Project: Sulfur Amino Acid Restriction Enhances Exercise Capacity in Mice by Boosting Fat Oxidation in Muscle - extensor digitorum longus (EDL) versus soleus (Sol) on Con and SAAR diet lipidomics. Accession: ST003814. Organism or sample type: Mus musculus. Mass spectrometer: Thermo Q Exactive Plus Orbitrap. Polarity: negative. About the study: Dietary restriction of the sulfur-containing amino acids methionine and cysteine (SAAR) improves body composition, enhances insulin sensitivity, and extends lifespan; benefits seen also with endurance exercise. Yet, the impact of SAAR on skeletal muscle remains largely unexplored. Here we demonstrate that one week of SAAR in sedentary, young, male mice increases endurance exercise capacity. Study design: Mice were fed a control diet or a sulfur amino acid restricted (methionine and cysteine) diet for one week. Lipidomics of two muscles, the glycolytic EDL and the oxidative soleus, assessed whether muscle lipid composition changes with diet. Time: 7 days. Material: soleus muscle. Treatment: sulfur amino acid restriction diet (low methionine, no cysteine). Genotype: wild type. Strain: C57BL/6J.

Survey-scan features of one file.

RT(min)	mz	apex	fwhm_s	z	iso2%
8.46	307.265	1.0e5	8	-	-
8.46	200.174	7.7e4	7	-	-
8.48	452.279	3.3e5	11	1	-
8.48	345.244	1.9e5	28	1	-
8.48	235.171	1.4e5	24	-	-
8.48	511.401	1.1e5	44	-	-
8.48	441.359	9.2e4	18	-	-
8.48	493.390	9.2e4	33	-	-
8.48	407.208	6.9e4	7	-	-
8.50	793.439	9.3e4	9	-	-
8.53	421.295	2.1e5	13	1	-
8.53	428.337	1.7e5	11	-	-
8.53	375.267	1.4e5	10	-	-
8.53	412.342	9.4e4	9	-	-
8.53	269.155	8.0e4	9	-	-
8.53	357.301	7.8e4	7	-	-
8.53	775.621	7.4e4	11	-	-
8.53	506.049	6.8e4	7	-	-
8.55	687.412	3.5e5	10	1	11
8.55	723.389	1.0e5	9	1	-
8.57	351.291	1.5e5	14	1	-
8.60	669.401	1.1e5	11	1	-
8.62	291.197	1.2e5	10	-	-
8.64	395.244	2.4e5	18	1	-
8.64	341.270	2.2e5	19	1	-
8.64	355.322	2.0e5	11	1	-
8.64	303.233	9.8e4	18	-	-
8.67	205.160	3.6e5	10	1	-
8.67	707.395	7.7e4	9	-	-
8.67	676.986	6.7e4	71	-	-
8.69	223.171	2.6e5	21	-	-
8.69	333.244	2.5e5	13	1	-
8.69	671.417	2.2e5	11	1	-
8.69	264.161	1.4e5	18	-	-
8.69	402.323	1.2e5	10	-	-
8.69	478.294	9.8e4	13	1	-
8.72	343.228	2.0e5	16	-	-
8.72	276.161	8.2e4	9	-	-
8.72	473.341	7.0e4	10	-	-
8.74	497.385	3.7e5	14	1	-
8.74	365.234	2.6e5	9	1	-
8.74	353.174	2.6e5	10	1	-
8.74	355.228	1.8e5	13	1	-
8.74	585.218	1.1e5	9	1	-
8.74	568.363	9.2e4	11	1	-
8.74	283.171	6.7e4	10	-	-
8.76	383.317	5.2e5	10	1	-
8.76	380.223	3.7e5	9	1	44
8.76	333.221	1.4e5	14	-	-
8.79	486.380	2.3e5	10	1	-
8.79	460.083	1.9e5	36	1	32
8.79	301.217	1.8e5	13	1	-
8.79	247.171	1.6e5	11	-	-
8.79	281.174	1.4e5	10	-	-
8.79	200.174	1.1e5	10	-	-
8.79	401.231	1.1e5	11	-	-
8.79	380.250	8.1e4	28	-	-
8.79	231.176	7.4e4	11	-	-
8.79	413.210	6.8e4	10	-	-
8.81	467.374	3.1e5	14	1	-
8.81	351.216	2.1e5	10	1	-
8.81	423.348	1.6e5	21	1	-
8.81	469.391	1.5e5	11	1	-
8.81	427.307	1.3e5	11	1	-
8.81	235.134	1.1e5	24	-	-
8.81	430.054	1.0e5	10	-	-
8.81	301.181	8.7e4	14	-	-
8.81	225.223	8.7e4	10	-	-
8.81	432.051	8.6e4	10	-	-
8.81	567.428	8.6e4	30	1	-
8.83	386.092	6.1e5	10	1	30
8.83	548.930	1.5e5	10	1	44
8.83	546.933	1.2e5	10	-	-
8.86	439.380	2.4e5	11	1	-
8.86	458.086	1.8e5	37	-	-
8.86	316.147	1.8e5	10	1	-
8.88	349.242	2.7e5	11	1	-
8.88	436.284	1.5e5	11	-	-
8.88	304.168	7.0e4	9	-	-
8.91	567.262	3.5e5	10	1	-
8.91	435.312	9.1e4	21	1	-
8.93	388.156	1.8e5	11	1	-
8.93	371.223	7.1e4	13	-	-
8.95	355.205	1.9e5	12	1	32
8.95	309.280	1.6e5	10	1	-
8.95	327.291	1.3e5	36	-	-
8.95	512.395	6.9e4	10	-	-
9.00	289.218	2.1e5	10	1	-
9.00	507.086	9.7e4	9	1	-
9.00	387.027	7.1e4	94	-	-
9.03	239.060	4.2e5	10	-	-
9.03	671.417	2.8e5	12	1	14
9.03	224.028	2.1e5	10	-	-
9.03	571.112	2.0e5	10	1	81
9.03	225.025	1.6e5	9	-	-
9.03	295.171	1.4e5	10	1	-
9.03	598.131	1.1e5	7	1	-
9.03	297.048	1.1e5	10	-	-
9.03	343.286	7.3e4	20	-	-
9.03	353.232	7.1e4	10	-	-
9.05	367.322	4.3e5	16	1	-
9.05	721.374	2.2e5	10	1	35
9.05	485.312	2.1e5	22	1	-
9.05	313.079	1.6e5	10	-	-
9.05	748.393	1.6e5	10	1	-
9.07	239.202	4.3e5	13	1	-
9.07	351.291	3.2e5	12	1	-
9.07	449.328	2.8e5	12	1	-
9.07	347.154	1.7e5	19	-	-
9.07	449.364	1.1e5	23	-	-
9.10	327.254	3.2e5	36	1	-
9.10	321.207	1.9e5	10	1	-
9.10	583.458	6.8e4	51	-	-
9.10	420.279	6.8e4	12	-	-
9.10	462.300	6.6e4	12	-	-
9.15	437.364	1.8e5	29	1	-
9.17	508.342	2.0e5	10	1	-
9.17	485.398	8.2e4	10	-	-
9.17	425.219	8.0e4	16	-	-
9.17	653.407	6.9e4	7	-	-
9.19	225.186	5.2e5	14	1	-
9.19	664.382	2.8e5	12	1	-
9.19	383.354	2.4e5	10	1	-
9.19	558.334	1.2e5	12	1	28
9.19	455.375	1.0e5	17	1	-
9.19	249.186	7.4e4	27	-	-
9.19	785.449	7.3e4	10	1	-
9.22	341.270	2.3e5	23	1	-
9.22	495.406	1.2e5	17	1	-
9.22	453.396	1.1e5	11	1	-
9.22	291.161	8.6e4	11	-	-
9.22	326.270	7.4e4	9	-	-
9.24	283.228	4.4e5	11	1	-
9.27	379.322	3.8e5	14	1	-
9.27	484.306	2.2e5	11	-	-
9.27	461.291	1.4e5	11	-	-
9.27	413.292	1.3e5	13	-	-
9.27	463.380	7.0e4	14	-	-
9.29	325.275	5.2e5	43	1	-
9.29	437.291	4.6e5	10	1	-
9.29	379.190	4.1e5	10	1	-
9.29	309.186	3.6e5	9	1	-
9.29	413.210	2.2e5	9	1	34
9.29	458.028	1.6e5	10	-	-
9.29	755.653	1.4e5	11	1	-
9.29	460.025	1.2e5	10	-	-
9.29	731.609	8.0e4	10	1	-
9.31	543.297	1.5e5	10	1	-
9.31	437.269	1.1e5	16	1	-
9.31	335.259	7.4e4	27	-	-
9.31	461.193	7.2e4	7	-	-
9.31	358.297	6.6e4	10	-	-
9.34	480.310	4.3e5	10	1	-
9.34	417.314	2.0e5	13	1	28
9.34	337.287	1.6e5	10	1	-
9.34	544.176	6.8e4	9	-	-
9.36	751.577	4.6e5	17	1	-
9.36	778.596	3.7e5	18	1	16
9.36	463.341	1.5e5	10	1	-
9.36	219.176	1.5e5	19	-	-
9.36	384.112	8.4e4	9	-	-
9.36	875.584	8.2e4	10	1	-
9.36	542.179	7.4e4	9	-	-
9.36	669.402	7.2e4	9	-	-
9.36	754.578	7.0e4	11	-	-
9.39	461.312	2.6e5	13	1	-
9.39	458.085	1.4e5	9	-	-
9.39	460.082	1.3e5	9	-	-
9.39	427.355	9.9e4	10	-	-
9.39	534.303	9.3e4	14	-	-
9.41	263.202	1.3e5	11	-	-
9.41	807.452	8.9e4	11	1	-
9.43	395.244	3.7e5	13	1	-
9.43	737.404	2.5e5	13	1	45
9.43	670.408	1.2e5	11	-	-
9.43	235.171	7.3e4	7	-	-
9.46	449.255	2.4e5	10	-	-
9.46	448.025	2.1e5	8	-	-
9.46	446.028	1.9e5	7	-	-
9.46	449.192	1.5e5	7	-	-
9.46	433.317	1.0e5	13	-	-
9.46	251.144	9.6e4	8	-	-
9.46	469.353	7.9e4	7	-	-
9.48	273.186	5.1e5	10	1	-
9.48	220.147	3.7e5	13	1	-
9.48	239.181	3.5e5	10	1	-
9.48	397.369	2.5e5	8	1	-
9.48	251.202	2.3e5	10	-	-
9.48	701.428	2.0e5	13	1	-
9.48	764.423	1.9e5	11	-	-
9.48	253.160	1.7e5	7	-	-
9.48	514.375	1.6e5	10	-	-
9.48	425.327	1.5e5	14	-	-
9.48	203.144	1.3e5	7	-	-
9.48	535.437	1.1e5	17	-	-
9.48	239.144	1.1e5	7	-	-
9.48	215.144	1.1e5	4	-	-
9.48	487.356	9.5e4	10	-	-
9.48	769.415	9.4e4	6	-	-
9.48	671.415	9.2e4	13	-	-
